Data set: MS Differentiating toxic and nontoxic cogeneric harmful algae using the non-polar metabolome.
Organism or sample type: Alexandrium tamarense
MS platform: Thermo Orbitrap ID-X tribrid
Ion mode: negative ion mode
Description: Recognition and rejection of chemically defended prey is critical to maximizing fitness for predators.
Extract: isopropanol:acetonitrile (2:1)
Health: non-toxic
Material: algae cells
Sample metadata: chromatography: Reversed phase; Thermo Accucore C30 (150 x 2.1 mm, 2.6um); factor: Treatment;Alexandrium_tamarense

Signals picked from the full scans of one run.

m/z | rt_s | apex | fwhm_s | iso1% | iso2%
923.554 | 270 | 1.7e5 | 4 | 67 | -
1125.680 | 270 | 1.2e5 | 6 | 88 | -
439.252 | 270 | 1.2e5 | 3 | - | -
864.548 | 270 | 1.2e5 | 2 | - | -
633.035 | 270 | 7.1e4 | 36 | - | -
765.483 | 270 | 4.0e5 | 4 | - | -
813.480 | 270 | 2.6e5 | 4 | - | -
845.598 | 270 | 2.2e5 | 2 | - | -
811.464 | 270 | 1.9e5 | 3 | - | -
815.532 | 270 | 1.1e5 | 5 | - | -
731.522 | 270 | 1.1e5 | 3 | - | -
843.560 | 270 | 9.9e4 | 4 | - | -
856.571 | 270 | 7.3e4 | 4 | - | -
992.584 | 270 | 7.3e4 | 4 | - | -
873.574 | 271 | 4.2e5 | 4 | 53 | 16
1067.633 | 271 | 3.5e5 | 3 | 55 | -
771.451 | 271 | 2.8e5 | 3 | 51 | -
523.359 | 271 | 2.1e5 | 3 | 30 | -
703.563 | 271 | 1.9e5 | 4 | 45 | -
479.352 | 271 | 1.5e5 | 2 | - | -
1601.162 | 271 | 1.5e5 | 4 | 103 | 44
505.351 | 271 | 1.4e5 | 3 | - | -
674.466 | 271 | 1.3e5 | 5 | - | -
1001.550 | 271 | 1.3e5 | 2 | 81 | -
522.363 | 271 | 1.0e5 | 3 | - | -
1387.014 | 271 | 9.9e4 | 2 | - | -
799.531 | 271 | 7.5e4 | 7 | - | -
831.544 | 271 | 7.1e4 | 4 | - | -
933.539 | 272 | 2.5e5 | 4 | 83 | 30
1393.997 | 272 | 9.2e4 | 2 | - | -
815.514 | 272 | 1.3e5 | 6 | 66 | -
862.597 | 272 | 1.2e5 | 5 | 57 | -
1008.601 | 272 | 1.1e5 | 6 | 89 | -
549.359 | 272 | 1.1e5 | 2 | - | -
833.523 | 272 | 9.8e4 | 4 | - | -
991.580 | 272 | 9.3e4 | 6 | - | -
1700.255 | 272 | 8.8e4 | 4 | 155 | 81
997.519 | 272 | 7.1e4 | 7 | - | -
293.176 | 273 | 2.7e5 | 7 | 28 | -
1485.101 | 273 | 9.6e4 | 4 | 109 | 56
631.458 | 273 | 9.3e4 | 4 | - | -
213.015 | 273 | 8.1e4 | 8 | - | -
639.484 | 273 | 7.9e4 | 4 | - | -
1029.597 | 273 | 7.3e4 | 4 | 77 | -
1099.273 | 273 | 3.9e5 | 4 | 74 | 63
971.554 | 273 | 1.7e5 | 4 | 67 | -
1297.943 | 273 | 1.5e5 | 4 | 88 | 52
351.008 | 273 | 8.9e4 | 17 | - | -
1600.222 | 273 | 8.1e4 | 3 | 102 | 73
533.043 | 273 | 7.9e4 | 18 | - | -
1269.950 | 273 | 7.3e4 | 4 | 93 | -
675.465 | 274 | 3.4e5 | 5 | 43 | -
840.582 | 274 | 2.6e5 | 5 | 50 | -
1005.524 | 274 | 1.6e5 | 3 | 70 | -
551.033 | 274 | 9.0e4 | 71 | - | -
788.545 | 274 | 1.4e5 | 5 | 46 | -
769.468 | 274 | 1.2e5 | 7 | - | -
403.001 | 274 | 8.5e4 | 15 | - | -
566.478 | 275 | 1.8e5 | 4 | 39 | -
1123.731 | 275 | 1.0e5 | 4 | 86 | -
368.999 | 275 | 8.0e4 | 11 | - | -
218.989 | 275 | 7.2e4 | 3 | - | -
1502.086 | 275 | 1.0e5 | 3 | 97 | -
965.492 | 275 | 8.8e4 | 4 | 74 | -
800.589 | 276 | 1.9e5 | 5 | 55 | -
790.532 | 276 | 9.3e4 | 6 | 66 | -
909.517 | 277 | 1.6e5 | 6 | - | -
736.483 | 277 | 1.9e5 | 4 | 49 | -
576.499 | 277 | 8.6e4 | 5 | - | -
887.520 | 278 | 2.7e5 | 4 | 48 | -
690.492 | 278 | 2.4e5 | 4 | 49 | -
798.610 | 278 | 2.0e5 | 5 | 52 | -
727.496 | 278 | 1.8e5 | 5 | 42 | -
612.476 | 278 | 1.7e5 | 5 | 49 | 28
824.626 | 278 | 1.3e5 | 5 | 44 | -
949.534 | 278 | 1.3e5 | 6 | 79 | -
826.569 | 278 | 1.1e5 | 4 | 57 | -
830.564 | 278 | 8.1e4 | 4 | - | -
1132.627 | 278 | 2.7e5 | 5 | 74 | 25
842.556 | 278 | 9.7e4 | 4 | - | -
1200.614 | 278 | 9.0e4 | 4 | 69 | -
252.991 | 278 | 7.3e4 | 4 | - | -
844.571 | 279 | 2.3e5 | 4 | 51 | -
435.007 | 279 | 8.4e4 | 14 | - | -
268.986 | 279 | 7.6e4 | 48 | - | -
702.507 | 279 | 7.4e4 | 6 | - | -
513.020 | 279 | 7.1e4 | 6 | - | -
969.524 | 279 | 1.7e5 | 6 | 76 | 29
901.566 | 279 | 8.7e4 | 2 | - | -
968.511 | 279 | 8.4e4 | 6 | - | -
401.005 | 279 | 7.7e4 | 9 | - | -
728.524 | 279 | 7.1e4 | 7 | - | -
803.528 | 280 | 1.1e5 | 4 | 76 | -
1135.349 | 280 | 1.0e5 | 3 | - | -
218.989 | 280 | 8.7e4 | 6 | - | -
283.001 | 280 | 7.8e4 | 80 | - | -
666.531 | 280 | 1.9e5 | 4 | 61 | -
689.584 | 280 | 1.7e5 | 6 | 56 | -
1094.650 | 280 | 1.6e5 | 4 | - | -
702.508 | 280 | 1.2e5 | 4 | 37 | 43
788.495 | 280 | 8.6e4 | 7 | 60 | -
547.022 | 280 | 8.0e4 | 14 | - | -
173.435 | 281 | 1.1e5 | 8 | - | -
738.418 | 281 | 9.0e4 | 4 | - | -
1765.951 | 281 | 7.2e4 | 81 | - | -
673.521 | 282 | 1.4e5 | 6 | - | -
1095.654 | 282 | 1.2e5 | 5 | - | -
780.521 | 282 | 1.1e5 | 6 | 60 | -
1217.036 | 282 | 8.6e4 | 2 | - | -
1242.016 | 283 | 3.3e5 | 4 | 82 | 45
1656.163 | 283 | 3.1e5 | 3 | 94 | 63
703.527 | 283 | 2.0e5 | 6 | 46 | -
1320.033 | 283 | 1.1e5 | 3 | - | -
1817.549 | 283 | 8.7e4 | 2 | 116 | -
702.440 | 283 | 7.5e4 | 4 | - | -
748.446 | 283 | 7.4e4 | 5 | - | -
766.505 | 283 | 7.3e4 | 6 | - | -
513.036 | 283 | 7.3e4 | 32 | - | -
351.008 | 283 | 7.0e4 | 4 | - | -
1214.026 | 283 | 3.9e5 | 5 | 93 | 39
1074.621 | 283 | 3.7e5 | 7 | 64 | 24
760.504 | 283 | 3.0e5 | 6 | 54 | -
784.496 | 283 | 1.7e5 | 6 | 43 | -
745.537 | 283 | 1.5e5 | 7 | 56 | -
798.511 | 283 | 1.0e5 | 6 | 56 | -
1171.005 | 283 | 8.8e4 | 3 | - | -
731.522 | 283 | 8.6e4 | 5 | - | -
733.574 | 283 | 7.8e4 | 6 | - | -
800.545 | 283 | 7.3e4 | 4 | - | -
951.513 | 284 | 3.3e5 | 4 | 70 | 17
600.453 | 284 | 3.3e5 | 4 | - | -
692.547 | 284 | 9.6e4 | 4 | - | -
628.512 | 284 | 8.8e4 | 4 | - | -
896.699 | 284 | 7.2e4 | 6 | 91 | -
1097.880 | 284 | 1.6e5 | 3 | 52 | -
1213.028 | 284 | 1.0e5 | 4 | - | -
656.506 | 284 | 9.1e4 | 7 | - | -
748.514 | 284 | 8.8e4 | 7 | - | -
1142.609 | 284 | 8.4e4 | 8 | - | -
1366.061 | 284 | 7.7e4 | 3 | - | -
693.036 | 284 | 7.0e4 | 19 | - | -
669.436 | 285 | 2.0e5 | 4 | 41 | -
173.435 | 285 | 1.2e5 | 6 | - | -
630.507 | 285 | 1.0e5 | 6 | - | -
383.014 | 285 | 7.0e4 | 17 | - | -
658.508 | 285 | 1.2e5 | 3 | 49 | -
1391.073 | 285 | 1.2e5 | 3 | 119 | -
1025.550 | 285 | 1.0e5 | 3 | 64 | -
997.555 | 285 | 8.5e4 | 5 | 83 | -
1022.629 | 286 | 1.0e5 | 4 | 57 | -
685.527 | 286 | 8.9e4 | 8 | - | -
745.647 | 286 | 8.1e4 | 4 | - | -
429.037 | 286 | 7.4e4 | 26 | - | -
867.545 | 287 | 3.8e5 | 5 | 56 | -
924.657 | 287 | 3.8e5 | 5 | 57 | -
514.460 | 287 | 3.1e5 | 5 | 32 | -
939.911 | 287 | 2.0e5 | 3 | 56 | 38
1161.976 | 287 | 1.7e5 | 4 | 94 | 39
823.482 | 287 | 1.1e5 | 4 | 49 | -
537.018 | 287 | 1.0e5 | 41 | - | -
609.451 | 287 | 7.5e4 | 4 | - | -
431.032 | 287 | 7.2e4 | 31 | - | -
615.044 | 287 | 7.1e4 | 63 | - | -
789.529 | 287 | 2.2e5 | 4 | 42 | 22
1240.020 | 287 | 1.4e5 | 3 | 57 | -
686.477 | 287 | 1.4e5 | 4 | - | -
769.547 | 287 | 1.1e5 | 8 | - | -
499.020 | 287 | 7.9e4 | 19 | - | -
870.587 | 287 | 7.4e4 | 6 | 54 | -
676.448 | 287 | 7.0e4 | 3 | - | -
855.537 | 288 | 3.5e5 | 6 | 48 | 20
1010.694 | 288 | 3.1e5 | 4 | 59 | 23
835.538 | 288 | 2.4e5 | 4 | 53 | -
676.484 | 288 | 2.2e5 | 4 | - | -
709.505 | 288 | 1.5e5 | 4 | 63 | -
699.476 | 288 | 1.4e5 | 4 | - | -
917.544 | 288 | 4.2e5 | 4 | 51 | 24
1007.612 | 288 | 3.9e5 | 6 | - | -
752.515 | 288 | 2.0e5 | 4 | - | -
975.956 | 288 | 1.9e5 | 3 | 46 | -
967.508 | 288 | 1.7e5 | 4 | - | -
923.525 | 288 | 1.5e5 | 5 | 60 | -
684.524 | 288 | 1.5e5 | 6 | - | -
745.468 | 288 | 1.3e5 | 4 | 42 | -
627.465 | 288 | 1.3e5 | 3 | - | -
1124.660 | 288 | 1.2e5 | 4 | 65 | -
990.602 | 288 | 8.1e4 | 3 | - | -
497.025 | 288 | 7.9e4 | 32 | - | -
754.464 | 288 | 7.3e4 | 4 | - | -
820.317 | 289 | 1.3e5 | 4 | 38 | -
529.427 | 289 | 9.7e4 | 3 | - | -
1027.566 | 289 | 8.2e4 | 4 | 85 | -
1131.604 | 289 | 8.1e4 | 4 | 96 | -
991.512 | 289 | 7.5e4 | 3 | - | -
856.575 | 289 | 7.3e4 | 13 | - | -
299.099 | 289 | 2.9e5 | 9 | - | -
843.527 | 289 | 1.8e5 | 4 | 68 | -
345.104 | 289 | 1.4e5 | 21 | - | -
704.508 | 290 | 1.7e5 | 5 | 44 | -
750.498 | 290 | 7.7e4 | 5 | 68 | -
